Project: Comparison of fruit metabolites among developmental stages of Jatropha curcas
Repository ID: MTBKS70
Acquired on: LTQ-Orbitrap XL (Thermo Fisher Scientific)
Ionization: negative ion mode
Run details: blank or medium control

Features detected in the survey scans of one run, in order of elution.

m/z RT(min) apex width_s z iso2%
220.965 20.46 5.3e4 87 - -
314.949 20.46 4.7e4 50 - -
177.040 20.49 5.1e4 39 - -
209.066 20.49 3.4e4 18 - -
728.269 20.52 3.1e4 25 - -
198.028 20.52 2.8e4 51 - -
1100.680 20.55 4.5e4 30 - -
829.317 20.55 3.9e4 12 - -
162.839 20.55 3.4e4 27 - -
792.125 20.55 3.2e4 14 - -
577.143 20.58 3.5e4 12 - -
1181.436 20.64 4.9e4 76 - -
592.048 20.67 5.4e4 41 - -
964.505 20.67 3.3e4 32 - -
412.100 20.70 3.3e4 37 - -
220.955 20.73 4.6e4 12 - -
1053.281 20.73 3.6e4 25 - -
577.212 20.76 4.3e4 30 - -
432.062 20.76 4.2e4 14 - -
577.177 20.76 4.2e4 32 - -
198.033 20.76 3.8e4 34 - -
188.679 20.76 2.9e4 11 - -
218.966 20.78 4.9e4 35 - -
878.331 20.78 4.7e4 27 - -
1137.654 20.78 4.5e4 104 - -
348.092 20.78 4.2e4 34 - -
327.895 20.78 2.8e4 11 - -
188.736 20.78 2.7e4 44 - -
529.167 20.81 4.3e4 14 - -
141.019 20.81 4.2e4 28 - -
128.035 20.81 3.7e4 27 - -
348.093 20.87 6.1e4 12 - -
147.030 20.90 3.1e4 21 - -
180.059 20.93 5.0e4 65 - -
494.031 20.93 3.9e4 55 - -
829.317 20.96 4.0e4 9 - -
577.120 21.02 5.3e4 32 - -
577.106 21.02 5.2e4 14 - -
577.041 21.02 4.0e4 21 - -
220.967 21.08 4.2e4 60 - -
729.236 21.08 2.5e4 16 - -
577.194 21.14 5.5e4 16 - -
208.054 21.14 4.8e4 57 - -
115.003 21.14 4.2e4 64 - -
577.097 21.14 3.9e4 32 - -
188.671 21.14 2.5e4 14 - -
577.383 21.17 5.2e4 19 - -
323.125 21.17 4.4e4 23 - -
1324.647 21.17 4.0e4 14 - -
195.051 21.17 3.9e4 26 - -
327.897 21.17 2.4e4 14 - -
162.839 21.20 4.2e4 34 - -
321.173 21.20 3.9e4 49 - -
716.224 21.20 3.1e4 57 - -
577.260 21.23 5.2e4 21 - -
148.043 21.23 2.7e4 18 - -
160.842 21.26 4.2e4 62 - -
146.938 21.26 3.0e4 18 - -
206.972 21.29 5.1e4 25 - -
149.045 21.29 4.1e4 26 - -
242.051 21.29 3.6e4 34 - -
866.298 21.31 5.5e4 62 - -
178.977 21.31 4.2e4 19 - -
577.276 21.31 3.9e4 16 - -
867.290 21.34 6.1e4 26 - -
220.966 21.34 5.0e4 113 - -
350.104 21.34 2.9e4 9 - -
128.035 21.37 4.2e4 48 - -
162.049 21.37 3.0e4 12 - -
577.157 21.43 5.7e4 18 - -
577.315 21.46 4.7e4 12 - -
1324.645 21.52 4.6e4 19 - -
432.062 21.52 3.3e4 28 - -
1042.613 21.55 4.1e4 18 - -
577.203 21.55 3.0e4 9 - -
124.980 21.58 2.8e4 14 - -
188.706 21.61 5.3e4 627 - -
387.113 21.61 4.6e4 83 - -
133.050 21.64 2.5e4 14 - -
478.058 21.67 5.0e4 178 - -
577.559 21.67 3.6e4 14 - -
147.030 21.67 2.5e4 16 - -
577.354 21.70 5.6e4 23 - -
577.453 21.70 4.2e4 32 - -
219.845 21.70 2.8e4 18 - -
577.506 21.73 3.9e4 27 - -
878.332 21.73 3.7e4 60 - -
198.029 21.73 3.5e4 64 - -
158.978 21.76 2.9e4 18 - -
227.065 21.76 2.5e4 12 - -
1100.679 21.79 6.1e4 37 - -
323.126 21.79 4.6e4 51 - -
218.966 21.79 4.4e4 11 - -
577.381 21.79 4.0e4 11 - -
188.676 21.79 2.5e4 23 - -
829.314 21.82 3.6e4 41 - -
1137.655 21.90 4.3e4 37 - -
412.100 21.90 4.0e4 23 - -
577.224 21.90 3.8e4 12 - -
149.045 21.93 2.9e4 28 - -
188.677 21.96 3.0e4 56 - -
867.289 21.99 5.2e4 21 - -
1041.605 21.99 4.6e4 92 - -
964.503 22.02 5.3e4 12 - -
1181.432 22.02 4.0e4 44 - -
350.104 22.02 4.0e4 14 - -
348.087 22.02 3.5e4 11 - -
188.732 22.02 3.2e4 51 - -
215.032 22.05 5.8e4 134 - -
577.400 22.05 3.0e4 19 - -
223.045 22.05 2.7e4 14 - -
207.056 22.08 3.5e4 12 - -
131.035 22.14 6.0e4 146 - -
129.019 22.14 5.2e4 83 - -
577.611 22.14 4.2e4 9 - -
321.173 22.14 2.2e4 19 - -
158.978 22.17 2.6e4 18 - -
577.593 22.20 4.5e4 21 - -
577.483 22.23 5.2e4 42 - -
577.362 22.23 4.3e4 32 - -
180.059 22.26 4.7e4 25 - -
577.533 22.26 4.6e4 30 - -
577.657 22.26 4.2e4 19 - -
206.972 22.26 3.8e4 42 - -
115.004 22.26 2.3e4 18 - -
220.965 22.29 3.9e4 64 - -
128.035 22.29 3.6e4 42 - -
577.501 22.32 5.5e4 28 - -
323.125 22.34 4.6e4 81 - -
348.092 22.34 4.4e4 26 - -
432.077 22.34 4.0e4 12 - -
577.580 22.34 4.0e4 26 - -
792.104 22.34 3.0e4 51 - -
577.402 22.37 5.0e4 25 - -
1137.655 22.37 4.3e4 79 - -
510.154 22.37 3.4e4 23 - -
380.128 22.37 2.6e4 21 - -
178.977 22.37 2.4e4 14 - -
198.024 22.40 3.2e4 23 - -
577.545 22.46 4.8e4 12 - -
1324.641 22.49 3.3e4 12 - -
207.056 22.49 2.3e4 18 - -
1100.680 22.52 6.1e4 7 - -
964.503 22.52 3.8e4 11 - -
218.957 22.55 5.4e4 18 - -
1162.672 22.55 5.1e4 95 - -
574.169 22.55 4.3e4 18 - -
432.062 22.55 4.1e4 39 - -
878.331 22.55 3.8e4 21 - -
188.672 22.55 2.6e4 30 - -
445.030 22.58 3.2e4 30 - -
227.065 22.58 2.5e4 23 - -
218.978 22.61 4.6e4 11 - -
577.454 22.67 5.7e4 41 - -
829.318 22.67 4.4e4 12 - -
417.092 22.67 2.8e4 21 - -
796.354 22.67 2.6e4 18 - -
188.741 22.67 2.3e4 25 - -
348.092 22.70 6.0e4 34 - -
195.051 22.70 4.1e4 11 - -
162.839 22.73 4.5e4 51 - -
242.051 22.73 3.6e4 69 - -
199.008 22.73 2.3e4 14 - -
198.028 22.76 2.7e4 19 - -
577.665 22.79 4.2e4 16 - -
288.946 22.79 4.2e4 53 - -
149.045 22.79 3.1e4 19 - -
173.082 22.84 3.3e4 11 - -
700.208 22.87 5.8e4 108 - -
412.100 22.87 2.9e4 30 - -
218.957 22.90 4.7e4 28 - -
124.980 22.90 4.0e4 16 - -
321.173 22.90 3.8e4 28 - -
206.972 22.90 3.6e4 21 - -
184.061 22.90 3.0e4 14 - -
829.318 22.93 4.3e4 11 - -
728.232 22.93 2.8e4 12 - -
223.045 22.93 2.7e4 18 - -
178.977 22.96 3.7e4 9 - -
180.059 23.02 5.1e4 51 - -
128.035 23.02 4.1e4 14 - -
1053.282 23.02 3.0e4 19 - -
1163.676 23.05 4.2e4 35 - -
188.676 23.05 2.5e4 19 - -
350.104 23.08 3.8e4 23 - -
494.031 23.08 3.5e4 21 - -
577.577 23.11 5.0e4 14 - -
577.473 23.11 4.6e4 39 - -
1041.606 23.17 3.9e4 35 - -
577.626 23.17 3.8e4 32 - -
577.397 23.20 5.7e4 21 - -
188.707 23.20 5.4e4 690 - -
446.068 23.20 4.7e4 88 - -
220.966 23.23 4.4e4 14 - -
964.504 23.26 4.6e4 44 - -
380.127 23.26 3.0e4 9 - -
577.441 23.29 4.5e4 12 - -
188.738 23.29 2.9e4 12 - -
796.355 23.29 2.8e4 11 - -
412.100 23.34 2.8e4 19 - -
